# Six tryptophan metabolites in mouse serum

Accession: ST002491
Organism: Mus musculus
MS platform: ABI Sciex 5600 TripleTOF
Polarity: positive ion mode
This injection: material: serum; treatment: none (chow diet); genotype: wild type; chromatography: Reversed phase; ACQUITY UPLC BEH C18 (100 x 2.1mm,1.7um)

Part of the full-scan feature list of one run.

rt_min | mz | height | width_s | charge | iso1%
17.27 | 808.6458 | 8.5e2 | 23 | - | -
17.27 | 487.2969 | 8.5e2 | 18 | - | -
17.27 | 357.2997 | 8.4e2 | 31 | - | -
17.27 | 319.1594 | 8.2e2 | 127 | - | -
17.27 | 399.3407 | 7.4e2 | 16 | - | -
17.27 | 509.2759 | 6.7e2 | 49 | - | -
17.27 | 930.4896 | 5.6e2 | 28 | - | -
17.27 | 849.6475 | 5.5e2 | 28 | - | -
17.31 | 814.5559 | 2.0e3 | 26 | 1 | 71
17.31 | 562.3645 | 1.4e3 | 8 | 1 | 47
17.31 | 360.3208 | 1.1e3 | 26 | - | -
17.31 | 826.5847 | 9.8e2 | 31 | - | -
17.31 | 824.5281 | 9.8e2 | 36 | 2 | 71
17.31 | 860.6060 | 8.1e2 | 18 | - | -
17.31 | 844.5250 | 6.6e2 | 26 | - | -
17.31 | 153.1264 | 6.0e2 | 10 | - | -
17.31 | 522.3524 | 5.0e2 | 36 | - | -
17.31 | 171.1371 | 4.4e2 | 10 | - | -
17.35 | 313.1463 | 1.2e3 | 13 | - | -
17.35 | 706.4956 | 8.3e2 | 10 | - | -
17.35 | 435.3051 | 6.2e2 | 13 | - | -
17.35 | 839.6285 | 6.0e2 | 36 | - | -
17.35 | 411.7685 | 5.5e2 | 23 | - | -
17.35 | 430.3752 | 4.4e2 | 18 | - | -
17.35 | 811.0214 | 3.8e2 | 10 | - | -
17.40 | 816.8285 | 1.0e3 | 16 | - | -
17.40 | 401.3417 | 7.4e2 | 13 | - | -
17.40 | 817.6355 | 5.1e2 | 21 | - | -
17.44 | 795.5645 | 6.5e2 | 16 | - | -
17.44 | 420.7536 | 4.1e2 | 13 | - | -
17.48 | 403.2798 | 8.3e2 | 10 | - | -
17.48 | 98.9601 | 2.7e2 | 36 | - | -
17.53 | 531.2706 | 2.2e3 | 10 | 1 | 36
17.53 | 576.3290 | 2.2e3 | 10 | 1 | 42
17.53 | 553.2528 | 1.7e3 | 18 | 1 | 37
17.53 | 431.7485 | 4.6e2 | 10 | - | -
17.53 | 60.0439 | 3.7e2 | 10 | - | -
17.53 | 69.9928 | 2.2e2 | 10 | - | -
17.57 | 506.3586 | 3.8e2 | 13 | - | -
17.66 | 826.5895 | 1.0e3 | 26 | - | -
17.66 | 817.8375 | 5.8e2 | 26 | - | -
17.66 | 906.4787 | 5.6e2 | 28 | - | -
17.66 | 838.5608 | 5.3e2 | 8 | - | -
17.66 | 898.5768 | 4.5e2 | 16 | - | -
17.66 | 191.1774 | 4.0e2 | 10 | - | -
17.70 | 836.6037 | 2.2e3 | 21 | - | -
17.70 | 795.5735 | 1.6e3 | 13 | - | -
17.70 | 827.5971 | 1.5e3 | 16 | - | -
17.70 | 688.5544 | 1.4e3 | 21 | 1 | 62
17.70 | 803.9960 | 1.4e3 | 18 | - | -
17.70 | 753.5859 | 1.4e3 | 13 | - | -
17.70 | 840.6380 | 1.3e3 | 16 | - | -
17.70 | 896.5576 | 1.3e3 | 16 | - | -
17.70 | 310.3198 | 1.3e3 | 13 | - | -
17.70 | 862.5580 | 1.2e3 | 21 | - | -
17.70 | 804.0471 | 1.2e3 | 18 | - | -
17.70 | 838.6243 | 1.2e3 | 49 | - | -
17.70 | 825.5397 | 1.1e3 | 23 | - | -
17.70 | 898.5532 | 8.8e2 | 18 | - | -
17.70 | 841.3412 | 8.5e2 | 13 | - | -
17.70 | 741.5201 | 8.0e2 | 34 | - | -
17.70 | 427.2485 | 7.4e2 | 21 | - | -
17.70 | 413.2632 | 7.3e2 | 21 | - | -
17.74 | 364.1644 | 2.2e3 | 13 | - | -
17.74 | 731.5348 | 2.1e3 | 10 | - | -
17.74 | 349.2061 | 1.8e3 | 10 | - | -
17.74 | 782.0983 | 1.2e3 | 10 | - | -
17.74 | 343.1956 | 1.1e3 | 16 | - | -
17.74 | 509.2772 | 9.9e2 | 13 | - | -
17.74 | 213.1091 | 9.6e2 | 18 | - | -
17.74 | 823.5462 | 8.4e2 | 36 | - | -
17.74 | 796.7576 | 8.2e2 | 18 | - | -
17.74 | 878.5320 | 6.5e2 | 21 | - | -
17.74 | 217.1041 | 4.3e2 | 36 | - | -
17.79 | 782.0758 | 9.0e2 | 28 | - | -
17.79 | 687.4344 | 8.3e2 | 23 | - | -
17.79 | 228.1938 | 6.0e2 | 28 | - | -
17.83 | 504.3404 | 8.5e2 | 26 | - | -
17.83 | 124.0855 | 4.7e2 | 13 | - | -
17.83 | 421.7529 | 4.6e2 | 16 | - | -
17.87 | 478.3258 | 1.5e3 | 18 | - | -
17.87 | 708.5078 | 1.2e3 | 60 | - | -
17.92 | 905.4788 | 4.3e2 | 16 | - | -
17.92 | 195.1007 | 2.4e2 | 31 | - | -
17.96 | 823.5917 | 9.0e2 | 36 | - | -
17.96 | 802.0367 | 5.0e2 | 10 | - | -
17.96 | 60.0437 | 3.2e2 | 13 | - | -
18.00 | 801.5726 | 8.1e2 | 41 | - | -
18.00 | 399.2563 | 4.4e2 | 21 | - | -
18.04 | 776.5740 | 1.6e3 | 23 | - | -
18.04 | 848.6373 | 1.5e3 | 23 | - | -
18.04 | 805.6114 | 1.5e3 | 21 | - | -
18.04 | 756.1525 | 1.5e3 | 8 | - | -
18.04 | 815.5706 | 1.5e3 | 21 | - | -
18.04 | 319.1938 | 5.9e2 | 16 | - | -
18.09 | 816.5735 | 2.2e3 | 23 | - | -
18.09 | 197.1516 | 2.2e3 | 18 | - | -
18.09 | 193.1578 | 2.1e3 | 13 | - | -
18.09 | 702.5584 | 2.1e3 | 10 | - | -
18.09 | 179.1420 | 1.8e3 | 13 | - | -
18.09 | 185.1522 | 1.8e3 | 13 | - | -
18.09 | 853.5519 | 1.7e3 | 13 | - | -
18.09 | 199.1677 | 1.6e3 | 13 | - | -
18.09 | 207.1730 | 1.5e3 | 13 | - | -
18.09 | 322.2715 | 1.4e3 | 16 | - | -
18.09 | 383.3649 | 1.4e3 | 16 | - | -
18.09 | 796.5394 | 1.4e3 | 18 | - | -
18.09 | 742.5346 | 1.4e3 | 23 | - | -
18.09 | 171.1367 | 1.4e3 | 13 | - | -
18.09 | 125.1311 | 1.3e3 | 13 | - | -
18.09 | 772.5482 | 1.3e3 | 73 | - | -
18.09 | 599.4982 | 1.3e3 | 8 | - | -
18.09 | 729.5883 | 1.3e3 | 16 | - | -
18.09 | 341.1575 | 1.2e3 | 13 | - | -
18.09 | 876.5856 | 1.2e3 | 21 | - | -
18.09 | 181.1563 | 1.2e3 | 13 | - | -
18.09 | 139.1465 | 1.2e3 | 16 | - | -
18.09 | 858.5937 | 1.2e3 | 31 | - | -
18.09 | 175.1471 | 1.1e3 | 10 | - | -
18.09 | 165.1254 | 1.0e3 | 18 | - | -
18.09 | 871.8880 | 1.0e3 | 18 | - | -
18.09 | 221.2235 | 9.7e2 | 16 | - | -
18.09 | 153.1619 | 9.6e2 | 10 | - | -
18.09 | 239.1993 | 9.4e2 | 10 | - | -
18.09 | 157.1209 | 8.9e2 | 10 | - | -
18.09 | 161.1307 | 7.4e2 | 10 | - | -
18.09 | 385.3365 | 6.7e2 | 44 | - | -
18.09 | 435.3036 | 5.1e2 | 21 | - | -
18.13 | 762.5014 | 2.2e3 | 21 | - | -
18.13 | 183.1362 | 1.9e3 | 13 | - | -
18.13 | 717.5548 | 1.9e3 | 8 | - | -
18.13 | 552.3995 | 1.7e3 | 16 | - | -
18.13 | 755.5377 | 1.7e3 | 18 | - | -
18.13 | 577.5148 | 1.7e3 | 16 | - | -
18.13 | 913.8465 | 1.6e3 | 13 | - | -
18.13 | 840.2778 | 1.6e3 | 18 | - | -
18.13 | 383.3307 | 1.6e3 | 18 | - | -
18.13 | 876.5456 | 1.5e3 | 18 | 1 | 51
18.13 | 872.5556 | 1.5e3 | 16 | - | -
18.13 | 844.5280 | 1.5e3 | 16 | - | -
18.13 | 850.5862 | 1.4e3 | 47 | - | -
18.13 | 752.5229 | 1.3e3 | 18 | - | -
18.13 | 331.8167 | 1.3e3 | 10 | - | -
18.13 | 757.6197 | 1.2e3 | 18 | - | -
18.13 | 720.5528 | 1.1e3 | 16 | - | -
18.13 | 719.5720 | 1.1e3 | 18 | - | -
18.13 | 773.5751 | 1.1e3 | 54 | - | -
18.13 | 167.1421 | 1.0e3 | 13 | - | -
18.13 | 751.5402 | 9.7e2 | 31 | - | -
18.13 | 864.6426 | 8.3e2 | 13 | - | -
18.13 | 879.5463 | 6.3e2 | 13 | - | -
18.17 | 764.5247 | 2.1e3 | 34 | - | -
18.17 | 817.5748 | 1.9e3 | 31 | - | -
18.17 | 387.1810 | 1.9e3 | 10 | - | -
18.17 | 896.5389 | 1.9e3 | 23 | - | -
18.17 | 782.0930 | 1.6e3 | 10 | - | -
18.17 | 608.4588 | 1.5e3 | 21 | - | -
18.17 | 865.5204 | 1.3e3 | 23 | - | -
18.17 | 848.6525 | 1.2e3 | 23 | - | -
18.17 | 840.9444 | 9.9e2 | 18 | - | -
18.17 | 802.6252 | 9.7e2 | 21 | - | -
18.17 | 789.5412 | 9.6e2 | 36 | - | -
18.17 | 758.6357 | 9.5e2 | 18 | - | -
18.17 | 687.5455 | 8.9e2 | 26 | - | -
18.17 | 352.1666 | 8.4e2 | 18 | - | -
18.17 | 806.0016 | 7.4e2 | 26 | - | -
18.17 | 871.5427 | 7.3e2 | 31 | - | -
18.17 | 639.4912 | 6.7e2 | 57 | - | -
18.17 | 250.1780 | 6.6e2 | 67 | - | -
18.17 | 827.6070 | 6.4e2 | 18 | - | -
18.22 | 792.7085 | 1.6e3 | 23 | 1 | 48
18.22 | 771.6043 | 1.5e3 | 34 | - | -
18.22 | 848.5335 | 1.3e3 | 21 | - | -
18.22 | 790.6782 | 1.2e3 | 23 | - | -
18.26 | 716.5562 | 1.2e3 | 10 | - | -
18.26 | 805.0410 | 1.1e3 | 16 | - | -
18.26 | 596.8887 | 8.1e2 | 8 | - | -
18.26 | 323.2587 | 7.4e2 | 13 | - | -
18.26 | 870.5909 | 6.6e2 | 28 | - | -
18.30 | 457.3506 | 1.4e3 | 31 | 1 | 49
18.30 | 892.5965 | 9.6e2 | 16 | - | -
18.30 | 811.5330 | 7.1e2 | 26 | - | -
18.30 | 545.3947 | 5.6e2 | 21 | - | -
18.35 | 805.0068 | 1.0e3 | 31 | - | -
18.39 | 816.5328 | 1.2e3 | 21 | - | -
18.39 | 690.4704 | 6.8e2 | 13 | - | -
18.39 | 846.6134 | 5.6e2 | 21 | - | -
18.43 | 678.4633 | 1.0e3 | 26 | - | -
18.43 | 887.5079 | 9.9e2 | 13 | - | -
18.43 | 826.5473 | 7.0e2 | 21 | - | -
18.43 | 865.5812 | 3.8e2 | 18 | - | -
18.48 | 764.5505 | 9.7e2 | 16 | - | -
18.48 | 420.7552 | 8.5e2 | 28 | - | -
18.48 | 524.3701 | 7.4e2 | 34 | - | -
18.48 | 929.4741 | 6.0e2 | 23 | - | -
18.48 | 599.5002 | 5.1e2 | 31 | - | -
18.48 | 84.9932 | 2.9e2 | 16 | - | -
18.52 | 814.5503 | 1.2e3 | 28 | - | -
18.52 | 782.0745 | 9.0e2 | 21 | - | -
18.52 | 741.5161 | 8.8e2 | 23 | - | -
